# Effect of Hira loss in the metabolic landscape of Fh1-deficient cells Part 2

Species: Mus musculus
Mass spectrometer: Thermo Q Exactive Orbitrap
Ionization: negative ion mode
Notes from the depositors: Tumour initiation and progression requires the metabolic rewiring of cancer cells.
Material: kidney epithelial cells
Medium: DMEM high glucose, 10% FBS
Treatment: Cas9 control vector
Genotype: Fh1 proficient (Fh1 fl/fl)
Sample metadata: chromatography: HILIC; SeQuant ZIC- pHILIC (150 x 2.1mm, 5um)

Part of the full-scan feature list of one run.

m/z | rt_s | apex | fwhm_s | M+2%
146.082 | 458 | 6.0e5 | 20 | -
73.030 | 458 | 4.4e5 | 19 | -
210.932 | 458 | 3.9e5 | 39 | -
226.109 | 458 | 2.3e5 | 34 | -
347.138 | 458 | 1.8e5 | 25 | -
239.029 | 458 | 1.5e5 | 23 | -
316.140 | 458 | 1.1e5 | 35 | -
417.180 | 459 | 5.3e5 | 25 | -
329.153 | 459 | 2.3e5 | 53 | -
328.169 | 459 | 1.9e5 | 30 | -
250.050 | 459 | 1.6e5 | 40 | -
175.072 | 459 | 1.3e5 | 25 | -
286.912 | 459 | 1.3e5 | 30 | -
172.958 | 459 | 1.1e5 | 29 | -
273.101 | 460 | 5.8e5 | 46 | 34
134.943 | 460 | 2.3e5 | 33 | -
207.072 | 460 | 1.6e5 | 26 | -
209.934 | 460 | 1.1e5 | 21 | -
181.029 | 460 | 1.1e5 | 20 | -
93.019 | 460 | 9.0e4 | 8 | -
218.103 | 460 | 8.8e4 | 6 | -
163.040 | 462 | 1.9e5 | 28 | -
252.066 | 462 | 1.3e5 | 25 | -
332.059 | 462 | 8.3e4 | 16 | -
132.946 | 463 | 6.6e5 | 29 | -
205.075 | 463 | 4.7e5 | 26 | -
198.954 | 463 | 1.3e5 | 27 | -
252.942 | 463 | 1.1e5 | 23 | -
180.080 | 463 | 8.3e4 | 18 | -
174.077 | 463 | 7.6e4 | 18 | -
174.947 | 464 | 2.9e5 | 23 | -
178.054 | 464 | 2.5e5 | 40 | -
330.919 | 464 | 1.1e5 | 20 | -
78.959 | 466 | 1.4e5 | 34 | -
312.909 | 466 | 1.3e5 | 18 | -
96.922 | 467 | 2.8e5 | 28 | -
239.004 | 467 | 1.0e5 | 24 | -
98.974 | 469 | 1.3e5 | 6 | -
96.973 | 469 | 1.2e5 | 16 | -
99.970 | 469 | 8.9e4 | 35 | -
289.070 | 471 | 4.4e5 | 20 | -
575.060 | 471 | 8.1e4 | 10 | -
114.031 | 472 | 4.1e5 | 15 | -
291.067 | 472 | 1.6e5 | 20 | -
193.013 | 473 | 5.9e5 | 15 | 36
132.886 | 473 | 8.3e4 | 22 | -
130.889 | 474 | 2.1e5 | 31 | -
128.892 | 474 | 1.5e5 | 28 | -
346.891 | 474 | 1.1e5 | 27 | -
165.034 | 479 | 5.1e5 | 19 | -
96.973 | 479 | 1.4e5 | 20 | -
286.880 | 479 | 1.3e5 | 24 | -
97.973 | 482 | 2.1e5 | 45 | -
288.877 | 482 | 1.0e5 | 19 | -
164.012 | 483 | 1.7e5 | 19 | -
187.097 | 484 | 9.1e4 | 54 | -
197.093 | 486 | 2.0e5 | 30 | -
142.973 | 487 | 3.1e5 | 19 | -
195.976 | 487 | 2.5e5 | 19 | -
70.946 | 487 | 2.3e5 | 13 | -
193.979 | 487 | 2.2e5 | 14 | -
98.974 | 487 | 1.9e5 | 10 | -
146.046 | 487 | 1.7e5 | 26 | -
87.973 | 487 | 1.6e5 | 20 | -
197.973 | 487 | 1.5e5 | 13 | -
89.970 | 487 | 1.1e5 | 14 | -
246.982 | 487 | 9.7e4 | 5 | -
250.976 | 487 | 9.6e4 | 7 | -
144.030 | 487 | 9.2e4 | 9 | -
125.946 | 487 | 8.5e4 | 13 | -
356.983 | 487 | 8.2e4 | 13 | -
123.949 | 487 | 7.9e4 | 13 | -
183.082 | 488 | 6.7e5 | 33 | -
105.019 | 488 | 3.6e5 | 35 | -
116.035 | 488 | 3.4e5 | 71 | -
72.943 | 488 | 2.3e5 | 21 | -
217.013 | 488 | 2.2e5 | 23 | -
376.119 | 488 | 2.1e5 | 11 | -
144.067 | 488 | 1.4e5 | 64 | -
192.067 | 488 | 1.2e5 | 25 | -
217.072 | 488 | 1.2e5 | 6 | -
303.980 | 488 | 1.2e5 | 7 | -
144.970 | 488 | 1.1e5 | 19 | -
248.979 | 488 | 9.5e4 | 9 | -
271.147 | 488 | 7.8e4 | 5 | -
166.009 | 488 | 7.5e4 | 10 | -
127.015 | 489 | 3.3e5 | 141 | -
140.976 | 489 | 3.0e5 | 19 | -
301.983 | 489 | 1.2e5 | 13 | -
219.078 | 489 | 9.9e4 | 14 | -
96.980 | 489 | 8.2e4 | 7 | -
112.986 | 491 | 2.8e5 | 29 | -
102.020 | 491 | 2.0e5 | 33 | -
158.082 | 491 | 2.0e5 | 56 | -
239.129 | 491 | 9.2e4 | 37 | -
218.103 | 491 | 7.9e4 | 4 | -
162.041 | 492 | 3.5e5 | 6 | -
207.068 | 492 | 2.0e5 | 19 | -
259.130 | 492 | 1.5e5 | 19 | -
232.094 | 492 | 1.4e5 | 7 | -
